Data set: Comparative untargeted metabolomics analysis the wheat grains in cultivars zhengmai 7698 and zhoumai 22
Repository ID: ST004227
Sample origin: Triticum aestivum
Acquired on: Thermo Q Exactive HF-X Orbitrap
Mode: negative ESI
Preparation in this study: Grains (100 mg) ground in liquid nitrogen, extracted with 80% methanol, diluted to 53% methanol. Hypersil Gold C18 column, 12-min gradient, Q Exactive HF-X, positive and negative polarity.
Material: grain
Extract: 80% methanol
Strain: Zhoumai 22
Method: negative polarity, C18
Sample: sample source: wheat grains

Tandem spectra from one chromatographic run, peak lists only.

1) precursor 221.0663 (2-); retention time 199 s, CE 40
"peak_mz","abundance"
"59.013","20"
"62.401","21"
"70.120","14"
"82.749","13"
"85.028","15"
"113.002","15"
"153.033","13"
"161.047","15"
"174.918","64"
"191.002","13"
"192.928","96"
"202.915","18"
"206.024","29"
"215.285","100"
"215.311","34"
"221.068","27"
"300.967","14"
"300.999","34"

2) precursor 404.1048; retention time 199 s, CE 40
"peak_mz","abundance"
"61.987","37"
"143.889","23"
"146.930","22"
"166.820","24"
"220.107","100"
"300.997","45"
"373.364","24"

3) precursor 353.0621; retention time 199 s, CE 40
"peak_mz","abundance"
"59.013","69"
"80.074","60"
"115.982","60"
"215.207","100"
"286.333","60"
"295.108","82"
"300.993","95"
"342.279","62"

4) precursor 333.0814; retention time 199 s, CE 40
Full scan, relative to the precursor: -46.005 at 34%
"peak_mz","abundance"
"112.985","100"
"148.987","71"
"265.096","94"
"287.080","85"
"300.984","85"
"306.850","75"
"330.012","68"

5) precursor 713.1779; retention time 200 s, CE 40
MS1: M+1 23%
"peak_mz","abundance"
"57.816","7"
"62.414","13"
"76.674","8"
"82.081","8"
"84.643","9"
"145.440","8"
"214.631","100"
"237.378","8"
"301.004","27"
"382.531","9"

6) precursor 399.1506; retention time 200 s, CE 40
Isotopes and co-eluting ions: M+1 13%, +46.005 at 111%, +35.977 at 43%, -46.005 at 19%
"peak_mz","abundance"
"59.013","58"
"101.024","66"
"201.856","52"
"233.127","68"
"300.992","66"
"399.151","100"

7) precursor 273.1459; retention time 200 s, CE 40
"peak_mz","abundance"
"95.995","10"
"96.090","10"
"106.111","11"
"184.063","16"
"227.067","100"

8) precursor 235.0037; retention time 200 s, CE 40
"peak_mz","abundance"
"87.935","27"
"118.028","23"
"148.041","43"
"190.053","24"
"217.855","66"
"217.880","100"

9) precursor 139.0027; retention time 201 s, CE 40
"peak_mz","abundance"
"62.396","100"
"70.413","76"
"86.967","83"
"103.471","63"
"112.523","65"
"116.227","62"
"118.398","64"
"124.441","79"

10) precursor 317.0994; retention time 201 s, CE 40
"peak_mz","abundance"
"89.024","50"
"112.985","100"
"243.296","17"
"300.971","23"
"301.003","35"

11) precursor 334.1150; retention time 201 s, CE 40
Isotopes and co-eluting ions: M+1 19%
"peak_mz","abundance"
"106.883","41"
"112.040","100"
"150.043","64"
"160.805","47"
"266.093","60"

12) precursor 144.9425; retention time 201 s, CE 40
"peak_mz","abundance"
"60.408","59"
"62.374","100"
"62.688","59"
"68.081","62"
"104.241","64"
"116.164","65"
"128.941","67"
"131.046","66"

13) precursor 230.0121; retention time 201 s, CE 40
"peak_mz","abundance"
"72.045","39"
"82.029","57"
"89.093","33"
"98.024","68"
"99.925","94"
"102.056","66"
"131.008","36"
"178.959","35"
"181.899","100"
"185.927","57"
"186.023","93"
"194.875","39"
"212.058","51"
"217.750","37"

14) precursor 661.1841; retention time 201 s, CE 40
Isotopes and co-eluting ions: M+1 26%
"peak_mz","abundance"
"104.113","67"
"139.119","49"
"301.001","100"
"306.376","56"

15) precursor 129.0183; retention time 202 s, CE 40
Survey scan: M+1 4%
"peak_mz","abundance"
"52.111","84"
"64.416","97"
"73.389","100"
"74.839","96"
"80.685","91"
"89.178","99"
"108.040","98"

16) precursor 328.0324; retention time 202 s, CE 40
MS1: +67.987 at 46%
"peak_mz","abundance"
"55.038","21"
"73.876","20"
"260.049","100"
"300.994","55"

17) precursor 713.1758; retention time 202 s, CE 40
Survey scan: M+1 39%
"peak_mz","abundance"
"65.975","38"
"148.881","44"
"194.027","43"
"300.983","100"

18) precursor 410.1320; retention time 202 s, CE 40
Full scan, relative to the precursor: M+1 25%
"peak_mz","abundance"
"101.010","52"
"143.035","81"
"168.213","43"
"300.994","100"
"335.233","49"

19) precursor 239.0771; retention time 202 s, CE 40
"peak_mz","abundance"
"102.956","68"
"112.986","22"
"158.925","27"
"210.896","42"
"216.980","100"
"217.006","98"

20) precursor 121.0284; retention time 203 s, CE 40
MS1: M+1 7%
"peak_mz","abundance"
"51.706","6"
"54.598","6"
"62.408","10"
"77.424","7"
"121.029","100"

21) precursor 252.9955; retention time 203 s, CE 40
"peak_mz","abundance"
"50.417","11"
"62.377","15"
"66.086","11"
"71.124","12"
"115.288","12"
"120.391","12"
"206.993","42"
"217.568","100"

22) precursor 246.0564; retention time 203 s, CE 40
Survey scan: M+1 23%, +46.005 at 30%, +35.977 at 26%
"peak_mz","abundance"
"116.041","8"
"158.077","20"
"163.836","9"
"202.069","23"
"215.250","100"
"246.055","40"

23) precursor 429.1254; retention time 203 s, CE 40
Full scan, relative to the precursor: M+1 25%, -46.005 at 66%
"peak_mz","abundance"
"198.819","79"
"223.833","90"
"242.808","81"
"277.097","100"
"293.074","85"

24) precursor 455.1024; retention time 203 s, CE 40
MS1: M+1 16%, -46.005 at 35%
"peak_mz","abundance"
"62.386","27"
"112.986","42"
"115.456","14"
"178.625","15"
"216.549","44"
"216.575","100"
"300.996","34"
"325.944","17"

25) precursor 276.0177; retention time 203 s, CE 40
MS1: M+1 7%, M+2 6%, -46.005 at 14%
"peak_mz","abundance"
"102.942","7"
"102.948","29"
"103.920","14"
"128.071","7"
"130.087","7"
"140.183","6"
"181.899","8"
"184.008","7"
"186.022","100"
"204.034","11"
"216.923","12"
"216.948","40"
"230.014","12"
"232.030","13"
"248.023","54"
"273.180","6"

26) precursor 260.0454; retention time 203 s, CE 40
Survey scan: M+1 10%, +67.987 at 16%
"peak_mz","abundance"
"130.086","55"
"217.197","59"
"230.036","15"
"232.052","24"
"260.045","100"

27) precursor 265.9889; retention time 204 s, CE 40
"peak_mz","abundance"
"107.036","5"
"133.015","4"
"134.046","100"
"150.041","22"
"176.059","4"
"217.111","14"
"219.849","5"
"219.985","5"
"237.996","4"

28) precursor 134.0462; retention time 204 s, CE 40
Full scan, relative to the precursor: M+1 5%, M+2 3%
"peak_mz","abundance"
"52.889","45"
"62.379","69"
"95.907","50"
"134.047","100"

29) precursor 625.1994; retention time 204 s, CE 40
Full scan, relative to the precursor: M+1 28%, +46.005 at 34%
"peak_mz","abundance"
"79.111","52"
"105.050","57"
"122.978","55"
"298.992","47"
"300.924","70"
"301.003","100"
"329.069","49"
"332.172","63"
"353.255","55"
"449.124","57"

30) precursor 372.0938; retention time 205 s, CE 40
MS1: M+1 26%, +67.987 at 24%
"peak_mz","abundance"
"51.042","39"
"122.025","53"
"183.129","44"
"214.914","58"
"214.958","87"
"249.063","64"
"261.049","47"
"300.991","100"

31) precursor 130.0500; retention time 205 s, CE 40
"peak_mz","abundance"
"60.138","64"
"62.377","100"
"90.204","69"

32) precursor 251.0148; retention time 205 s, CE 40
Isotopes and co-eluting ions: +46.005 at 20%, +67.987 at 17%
"peak_mz","abundance"
"104.972","12"
"121.027","20"
"123.143","14"
"137.023","26"
"183.027","100"
"207.265","12"
"222.924","14"
"251.018","24"

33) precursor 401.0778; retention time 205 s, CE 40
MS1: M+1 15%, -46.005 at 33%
"peak_mz","abundance"
"71.013","32"
"104.107","33"
"118.991","32"
"135.031","100"
"228.862","39"
"228.934","33"
"243.847","33"
"300.997","94"
"401.080","76"

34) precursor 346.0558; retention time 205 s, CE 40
"peak_mz","abundance"
"78.958","100"
"96.969","44"
"257.889","32"
"300.999","84"
"346.060","75"

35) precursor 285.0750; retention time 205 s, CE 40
"peak_mz","abundance"
"142.087","9"
"215.979","100"
"216.971","11"

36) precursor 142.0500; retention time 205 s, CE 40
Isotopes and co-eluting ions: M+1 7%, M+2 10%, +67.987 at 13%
"peak_mz","abundance"
"50.349","80"
"52.596","100"
"54.432","100"
"54.869","81"
"61.394","86"
"62.378","92"
"63.214","87"
"95.203","84"

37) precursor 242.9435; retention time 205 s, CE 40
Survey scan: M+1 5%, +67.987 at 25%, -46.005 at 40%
"peak_mz","abundance"
"62.975","4"
"118.965","18"
"146.960","76"
"174.955","100"
"217.225","28"

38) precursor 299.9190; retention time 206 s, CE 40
"peak_mz","abundance"
"187.942","88"
"215.041","66"
"216.085","100"
"231.933","87"

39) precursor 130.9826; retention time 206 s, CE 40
"peak_mz","abundance"
"70.429","88"
"73.008","100"

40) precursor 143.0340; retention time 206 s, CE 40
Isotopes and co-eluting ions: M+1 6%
"peak_mz","abundance"
"51.005","55"
"54.162","55"
"54.829","50"
"57.923","50"
"62.436","100"
"62.440","88"
"117.160","51"

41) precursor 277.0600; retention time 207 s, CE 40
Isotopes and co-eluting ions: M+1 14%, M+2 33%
"peak_mz","abundance"
"140.090","28"
"144.982","28"
"220.092","100"
"231.018","37"

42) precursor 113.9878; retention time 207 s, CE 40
"peak_mz","abundance"
"62.365","100"
"67.802","65"
"67.998","57"
"85.606","79"

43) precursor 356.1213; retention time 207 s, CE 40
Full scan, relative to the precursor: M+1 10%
"peak_mz","abundance"
"89.017","18"
"89.023","100"
"184.185","9"
"300.975","18"
"301.013","19"
"345.368","10"

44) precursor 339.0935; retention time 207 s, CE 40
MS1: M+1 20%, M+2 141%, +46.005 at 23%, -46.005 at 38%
"peak_mz","abundance"
"134.898","8"
"215.000","9"
"215.025","100"
"300.986","29"

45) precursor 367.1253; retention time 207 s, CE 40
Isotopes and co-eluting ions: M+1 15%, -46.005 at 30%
"peak_mz","abundance"
"90.121","45"
"178.926","43"
"214.931","46"
"214.972","63"
"215.022","97"
"215.071","40"
"287.038","49"
"288.751","55"
"300.989","81"
"367.130","100"

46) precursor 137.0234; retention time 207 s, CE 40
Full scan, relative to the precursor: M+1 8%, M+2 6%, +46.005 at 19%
"peak_mz","abundance"
"69.281","76"
"111.694","73"
"128.350","100"

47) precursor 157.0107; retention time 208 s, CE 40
"peak_mz","abundance"
"56.052","2"
"57.033","2"
"71.013","2"
"85.029","3"
"89.023","100"
"93.015","3"
"96.960","7"
"96.969","3"
"97.003","10"
"99.009","3"
"100.102","2"
"114.030","11"
"115.004","2"
"127.003","4"
"128.901","4"
"128.997","2"
"139.891","2"
"157.014","8"

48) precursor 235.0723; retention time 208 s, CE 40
"peak_mz","abundance"
"102.999","40"
"130.996","44"
"141.126","37"
"148.041","81"
"214.996","45"
"218.873","38"
"235.076","100"

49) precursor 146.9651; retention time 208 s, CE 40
"peak_mz","abundance"
"52.149","45"
"62.370","100"
"70.261","48"
"70.970","45"
"71.015","51"
"90.543","46"
"119.514","50"
"134.287","50"

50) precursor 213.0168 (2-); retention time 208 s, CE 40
"peak_mz","abundance"
"87.009","96"
"95.979","34"
"111.020","79"
"114.056","52"
"124.968","35"
"132.408","37"
"150.916","71"
"151.052","36"
"181.345","38"
"204.434","41"
"218.327","55"
"221.583","100"
"221.606","76"

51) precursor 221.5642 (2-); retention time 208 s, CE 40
"peak_mz","abundance"
"59.013","25"
"62.377","25"
"77.221","17"
"78.959","17"
"105.608","16"
"130.543","20"
"161.047","17"
"174.921","54"
"192.928","100"
"202.915","20"
"206.025","36"
"217.314","32"
"217.340","87"
"300.986","42"

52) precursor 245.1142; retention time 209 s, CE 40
"peak_mz","abundance"
"50.973","28"
"71.014","35"
"116.071","74"
"129.104","35"
"198.966","37"
"245.117","100"

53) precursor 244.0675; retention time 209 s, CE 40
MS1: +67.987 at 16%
"peak_mz","abundance"
"55.966","16"
"101.016","21"
"130.088","20"
"188.079","30"
"214.060","29"
"216.073","94"
"244.071","100"

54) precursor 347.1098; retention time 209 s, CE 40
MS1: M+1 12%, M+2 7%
"peak_mz","abundance"
"55.954","10"
"70.029","12"
"172.062","36"
"215.855","41"
"215.881","65"
"300.992","33"
"347.110","100"

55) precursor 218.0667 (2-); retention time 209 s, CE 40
"peak_mz","abundance"
"52.249","42"
"53.186","42"
"55.598","37"
"61.268","35"
"61.988","40"
"83.004","38"
"88.009","34"
"88.040","68"
"99.914","40"
"127.871","39"
"129.019","65"
"131.907","41"
"133.051","66"
"146.083","45"
"174.074","61"
"218.068","64"
"221.583","100"
"221.605","62"

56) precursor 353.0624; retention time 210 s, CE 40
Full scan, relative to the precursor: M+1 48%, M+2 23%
"peak_mz","abundance"
"59.013","17"
"69.956","14"
"93.002","11"
"217.249","100"
"221.763","11"
"253.731","12"
"295.106","23"
"300.983","25"

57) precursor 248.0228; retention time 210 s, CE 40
"peak_mz","abundance"
"50.075","68"
"55.052","77"
"61.018","68"
"186.023","100"
"217.227","59"
"217.267","62"
"218.770","75"

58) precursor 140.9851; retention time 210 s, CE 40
"peak_mz","abundance"
"52.099","75"
"63.022","71"
"77.205","78"
"106.256","100"

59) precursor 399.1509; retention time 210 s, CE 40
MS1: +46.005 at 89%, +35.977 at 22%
"peak_mz","abundance"
"101.024","51"
"237.101","59"
"300.981","100"
"301.016","44"
"312.289","37"

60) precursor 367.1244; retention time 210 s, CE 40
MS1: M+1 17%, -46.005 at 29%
"peak_mz","abundance"
"52.831","19"
"56.709","19"
"57.329","21"
"88.803","20"
"97.578","22"
"107.250","20"
"113.824","18"
"156.465","20"
"188.788","23"
"197.162","20"
"219.704","100"
"367.130","62"

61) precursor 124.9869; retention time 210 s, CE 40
"peak_mz","abundance"
"58.978","58"
"62.391","100"

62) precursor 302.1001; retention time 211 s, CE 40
"peak_mz","abundance"
"93.086","36"
"96.856","36"
"118.158","38"
"242.082","100"
"269.930","42"

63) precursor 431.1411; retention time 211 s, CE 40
"peak_mz","abundance"
"77.035","48"
"89.024","100"
"90.980","50"
"170.875","51"
"301.006","61"
"307.369","52"

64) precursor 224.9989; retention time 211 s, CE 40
"peak_mz","abundance"
"59.013","43"
"89.024","100"
"94.980","29"
"119.035","25"
"179.058","81"
"181.013","25"
"219.210","80"
"219.236","49"
"225.001","48"

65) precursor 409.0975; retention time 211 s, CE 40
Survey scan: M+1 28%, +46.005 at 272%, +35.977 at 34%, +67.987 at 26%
"peak_mz","abundance"
"60.785","21"
"62.361","21"
"76.510","21"
"83.548","21"
"219.512","100"
"250.680","21"
"300.973","23"
"336.772","20"
"341.113","61"

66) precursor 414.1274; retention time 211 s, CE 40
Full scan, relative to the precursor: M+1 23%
"peak_mz","abundance"
"59.421","30"
"60.763","26"
"122.240","28"
"126.595","28"
"142.714","27"
"214.404","34"
"214.455","100"
"214.494","45"
"221.586","82"
"221.607","42"

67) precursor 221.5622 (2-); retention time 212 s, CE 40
"peak_mz","abundance"
"52.384","19"
"60.627","18"
"73.123","18"
"92.995","24"
"95.737","17"
"101.024","21"
"119.930","17"
"153.032","20"
"161.045","21"
"174.920","49"
"176.935","18"
"191.001","27"
"192.928","100"
"206.023","23"
"218.063","19"
"230.215","19"
"238.937","22"
"301.000","24"

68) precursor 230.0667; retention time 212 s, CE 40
"peak_mz","abundance"
"72.045","45"
"82.029","82"
"98.024","59"
"99.926","68"
"100.040","39"
"102.056","73"
"114.921","25"
"181.899","66"
"185.928","65"
"186.025","96"
"186.114","31"
"212.060","73"
"230.070","100"

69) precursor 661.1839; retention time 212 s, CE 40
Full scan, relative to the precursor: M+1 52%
"peak_mz","abundance"
"135.866","18"
"212.749","19"
"217.755","32"
"217.781","100"
"300.981","34"
"311.146","21"

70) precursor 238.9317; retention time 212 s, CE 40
"peak_mz","abundance"
"62.050","47"
"76.055","62"
"102.957","100"
"125.160","59"
"210.898","79"
"220.261","58"

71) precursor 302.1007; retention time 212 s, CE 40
"peak_mz","abundance"
"89.869","41"
"134.047","67"
"154.152","45"
"158.985","45"
"216.017","75"
"216.036","71"
"216.115","45"
"242.081","100"

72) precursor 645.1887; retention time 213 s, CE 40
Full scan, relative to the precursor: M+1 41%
"peak_mz","abundance"
"148.955","72"
"300.975","100"
"301.009","86"
"393.962","79"
"645.197","84"

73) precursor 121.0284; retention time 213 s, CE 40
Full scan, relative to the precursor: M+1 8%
"peak_mz","abundance"
"50.215","7"
"62.409","13"
"70.613","7"
"78.298","7"
"82.609","7"
"83.830","7"
"91.964","7"
"106.691","7"
"109.437","8"
"121.028","100"

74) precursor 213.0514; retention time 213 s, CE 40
"peak_mz","abundance"
"87.008","76"
"111.020","96"
"114.056","48"
"144.992","35"
"150.915","33"
"213.055","100"
